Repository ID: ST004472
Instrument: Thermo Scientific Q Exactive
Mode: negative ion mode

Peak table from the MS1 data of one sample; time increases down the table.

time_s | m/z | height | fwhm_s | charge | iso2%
853 | 622.991 | 4.2e5 | 6 | - | -
853 | 353.148 | 4.0e5 | 10 | - | -
853 | 435.151 | 3.9e5 | 5 | - | -
853 | 680.957 | 3.9e5 | 12 | - | -
853 | 814.016 | 3.8e5 | 8 | - | -
853 | 817.008 | 3.4e5 | 10 | - | -
853 | 601.008 | 2.5e5 | 5 | - | -
853 | 799.967 | 2.5e5 | 6 | - | -
853 | 891.023 | 2.4e5 | 10 | - | -
853 | 586.974 | 2.2e5 | 7 | - | -
853 | 619.019 | 1.1e5 | 10 | - | -
854 | 280.978 | 9.4e5 | 49 | - | -
854 | 182.012 | 4.9e5 | 22 | - | -
854 | 727.521 | 3.3e5 | 8 | - | -
854 | 550.615 | 2.8e5 | 8 | - | -
854 | 143.107 | 2.7e5 | 13 | - | -
854 | 632.451 | 2.4e5 | 7 | - | -
854 | 632.524 | 1.2e5 | 11 | - | -
855 | 817.942 | 4.6e5 | 6 | - | -
855 | 735.939 | 3.7e5 | 14 | - | -
855 | 521.968 | 3.4e5 | 22 | - | -
855 | 735.005 | 3.3e5 | 15 | - | -
855 | 673.455 | 3.2e5 | 7 | - | -
855 | 490.470 | 2.8e5 | 6 | - | -
855 | 283.028 | 2.7e5 | 13 | - | -
855 | 200.972 | 2.5e5 | 16 | - | -
856 | 602.483 | 6.8e5 | 5 | - | -
856 | 479.479 | 6.2e5 | 7 | - | -
856 | 730.928 | 5.6e5 | 15 | - | -
856 | 550.450 | 5.3e5 | 6 | - | -
856 | 812.931 | 5.2e5 | 9 | - | -
856 | 520.481 | 5.0e5 | 14 | - | -
856 | 447.062 | 4.7e5 | 11 | - | -
856 | 144.024 | 4.2e5 | 38 | - | -
856 | 684.487 | 4.0e5 | 17 | - | -
856 | 591.451 | 4.0e5 | 9 | - | -
856 | 263.475 | 3.9e5 | 9 | - | -
856 | 986.009 | 2.9e5 | 8 | - | -
856 | 217.003 | 2.8e5 | 7 | - | -
856 | 531.472 | 2.7e5 | 9 | - | -
858 | 626.943 | 9.0e5 | 21 | - | -
858 | 424.981 | 5.7e5 | 19 | - | -
858 | 425.080 | 5.6e5 | 9 | - | -
858 | 722.941 | 3.9e5 | 18 | - | -
858 | 522.874 | 3.4e5 | 12 | - | -
858 | 134.047 | 3.1e5 | 21 | - | -
858 | 157.011 | 2.6e5 | 14 | - | -
859 | 96.939 | 7.2e5 | 13 | - | -
859 | 294.984 | 6.9e5 | 9 | - | -
859 | 273.001 | 5.2e5 | 6 | - | -
859 | 604.877 | 4.8e5 | 6 | - | -
859 | 376.986 | 4.6e5 | 6 | - | -
859 | 191.019 | 3.9e5 | 15 | - | -
859 | 78.936 | 3.1e5 | 10 | - | -
859 | 734.962 | 3.1e5 | 22 | - | -
859 | 128.004 | 3.0e5 | 19 | - | -
859 | 648.841 | 2.9e5 | 6 | - | -
859 | 633.453 | 2.8e5 | 21 | - | -
859 | 652.960 | 2.8e5 | 6 | - | -
859 | 155.032 | 2.4e5 | 13 | - | -
859 | 358.869 | 2.3e5 | 7 | - | -
860 | 194.946 | 7.7e5 | 15 | - | -
860 | 198.917 | 6.3e5 | 12 | - | -
860 | 276.949 | 5.8e5 | 15 | - | -
860 | 923.097 | 5.7e5 | 11 | - | -
860 | 97.001 | 5.4e5 | 10 | - | -
860 | 440.872 | 5.3e5 | 10 | - | -
860 | 834.912 | 5.3e5 | 21 | - | -
860 | 562.026 | 4.9e5 | 11 | - | -
860 | 220.899 | 4.9e5 | 10 | - | -
860 | 856.894 | 4.7e5 | 17 | - | -
860 | 640.939 | 4.3e5 | 11 | - | -
860 | 738.959 | 4.3e5 | 8 | - | -
860 | 626.860 | 3.6e5 | 7 | - | -
860 | 655.063 | 3.4e5 | 12 | - | -
860 | 427.445 | 3.3e5 | 8 | - | -
860 | 227.086 | 3.3e5 | 33 | - | -
860 | 976.935 | 1.5e5 | 9 | - | -
862 | 521.024 | 9.1e5 | 8 | - | -
862 | 569.926 | 8.1e5 | 11 | - | -
862 | 480.023 | 7.5e5 | 8 | 2 | -
862 | 573.017 | 6.5e5 | 7 | - | -
862 | 532.015 | 6.4e5 | 5 | - | -
862 | 238.910 | 6.3e5 | 10 | - | -
862 | 530.970 | 5.7e5 | 19 | - | -
862 | 468.446 | 5.4e5 | 10 | - | -
862 | 528.925 | 5.4e5 | 7 | - | -
862 | 509.448 | 5.1e5 | 10 | 2 | -
862 | 344.019 | 4.8e5 | 8 | - | -
862 | 491.013 | 4.6e5 | 4 | - | -
862 | 737.064 | 4.5e5 | 5 | - | -
862 | 544.038 | 4.1e5 | 7 | - | -
862 | 280.921 | 3.4e5 | 12 | - | -
862 | 643.485 | 3.4e5 | 10 | 2 | -
862 | 302.902 | 3.2e5 | 12 | - | -
862 | 819.029 | 3.2e5 | 5 | - | -
862 | 686.880 | 3.2e5 | 10 | - | -
862 | 778.023 | 3.1e5 | 12 | - | -
862 | 462.854 | 3.1e5 | 8 | - | -
862 | 826.924 | 2.9e5 | 10 | - | -
862 | 336.887 | 2.8e5 | 8 | - | -
862 | 804.947 | 2.5e5 | 14 | - | -
862 | 258.913 | 2.5e5 | 13 | - | -
862 | 890.940 | 2.3e5 | 17 | - | -
862 | 725.989 | 1.5e5 | 5 | - | -
863 | 648.925 | 7.0e5 | 18 | - | -
863 | 774.893 | 7.0e5 | 16 | - | -
863 | 651.928 | 6.0e5 | 12 | - | -
863 | 614.019 | 5.9e5 | 5 | - | -
863 | 358.953 | 5.3e5 | 15 | - | -
863 | 655.021 | 5.3e5 | 7 | - | -
863 | 540.458 | 4.6e5 | 11 | - | -
863 | 696.022 | 4.2e5 | 7 | - | -
863 | 259.022 | 3.9e5 | 17 | - | -
863 | 517.933 | 3.8e5 | 12 | - | -
863 | 674.455 | 3.7e5 | 19 | - | -
863 | 894.933 | 3.6e5 | 17 | - | -
863 | 667.042 | 3.5e5 | 7 | - | -
863 | 730.843 | 3.5e5 | 7 | - | -
863 | 692.889 | 3.2e5 | 18 | - | -
863 | 418.890 | 3.2e5 | 13 | - | -
863 | 544.857 | 3.1e5 | 10 | - | -
863 | 790.948 | 3.1e5 | 15 | - | -
863 | 154.928 | 3.0e5 | 13 | - | -
863 | 681.939 | 1.8e5 | 18 | - | -
863 | 733.933 | 1.5e5 | 11 | - | -
863 | 780.458 | 1.2e5 | 11 | - | -
863 | 463.940 | 1.2e5 | 10 | - | -
864 | 708.946 | 7.0e5 | 17 | - | -
864 | 856.977 | 5.7e5 | 20 | - | -
864 | 98.974 | 5.5e5 | 13 | - | -
864 | 599.936 | 4.8e5 | 12 | - | -
864 | 585.039 | 4.6e5 | 8 | - | -
864 | 938.895 | 4.2e5 | 9 | - | -
864 | 696.065 | 3.8e5 | 7 | - | -
864 | 558.935 | 3.3e5 | 9 | - | -
864 | 626.042 | 3.1e5 | 9 | - | -
864 | 692.931 | 2.6e5 | 13 | - | -
864 | 774.937 | 2.4e5 | 8 | - | -
864 | 715.454 | 2.2e5 | 16 | - | -
864 | 684.989 | 1.7e5 | 13 | - | -
866 | 755.956 | 8.4e5 | 16 | 2 | -
866 | 562.971 | 8.1e5 | 30 | - | -
866 | 837.958 | 5.2e5 | 5 | - | -
866 | 570.986 | 5.1e5 | 8 | - | -
866 | 961.963 | 4.9e5 | 16 | - | -
866 | 754.945 | 4.8e5 | 16 | - | -
866 | 849.940 | 4.2e5 | 16 | - | -
866 | 179.048 | 4.1e5 | 11 | - | -
866 | 623.968 | 4.1e5 | 11 | - | -
866 | 622.462 | 3.9e5 | 12 | - | -
866 | 488.983 | 3.5e5 | 8 | - | -
866 | 547.944 | 3.5e5 | 7 | - | -
866 | 226.027 | 2.9e5 | 23 | - | -
867 | 591.949 | 7.0e5 | 16 | - | -
867 | 703.963 | 6.7e5 | 12 | - | -
867 | 581.459 | 5.2e5 | 16 | - | -
867 | 629.947 | 3.9e5 | 5 | - | -
867 | 902.961 | 3.7e5 | 27 | - | -
867 | 487.922 | 3.7e5 | 12 | - | -
867 | 457.954 | 3.7e5 | 8 | - | -
867 | 857.969 | 3.7e5 | 9 | - | -
867 | 919.959 | 3.5e5 | 13 | - | -
867 | 681.982 | 3.2e5 | 9 | - | -
867 | 589.907 | 2.9e5 | 16 | - | -
867 | 763.944 | 1.6e5 | 18 | - | -
868 | 82.003 | 7.2e5 | 30 | - | -
868 | 674.496 | 5.5e5 | 19 | 2 | -
868 | 468.714 | 5.1e5 | 8 | - | -
868 | 633.494 | 4.2e5 | 16 | - | -
868 | 918.949 | 3.8e5 | 7 | - | -
868 | 96.940 | 3.6e5 | 9 | - | -
868 | 705.974 | 1.7e5 | 11 | - | -
870 | 652.960 | 4.7e5 | 12 | - | -
870 | 861.961 | 3.8e5 | 24 | - | -
870 | 768.480 | 3.6e5 | 21 | - | -
870 | 779.959 | 3.0e5 | 11 | - | -
870 | 149.055 | 2.8e5 | 8 | - | -
870 | 715.996 | 2.7e5 | 24 | - | -
870 | 838.460 | 1.7e5 | 11 | - | -
870 | 938.978 | 1.5e5 | 16 | - | -
870 | 125.993 | 1.4e5 | 20 | - | -
871 | 209.004 | 7.3e5 | 63 | - | -
871 | 715.497 | 6.9e5 | 21 | - | -
871 | 633.954 | 6.5e5 | 17 | - | -
871 | 879.962 | 6.3e5 | 20 | - | -
871 | 931.981 | 4.5e5 | 13 | - | -
871 | 612.974 | 3.4e5 | 14 | - | -
871 | 671.909 | 2.9e5 | 13 | - | -
871 | 804.986 | 2.7e5 | 15 | - | -
871 | 576.998 | 1.7e5 | 55 | - | -
871 | 674.947 | 1.4e5 | 7 | - | -
872 | 509.988 | 8.5e5 | 20 | - | -
872 | 686.477 | 6.8e5 | 13 | - | -
872 | 592.492 | 6.1e5 | 9 | - | -
872 | 727.478 | 5.9e5 | 16 | - | -
872 | 809.481 | 4.2e5 | 20 | - | -
872 | 891.483 | 4.1e5 | 16 | - | -
872 | 846.028 | 3.8e5 | 17 | - | -
872 | 318.068 | 3.4e5 | 15 | - | -
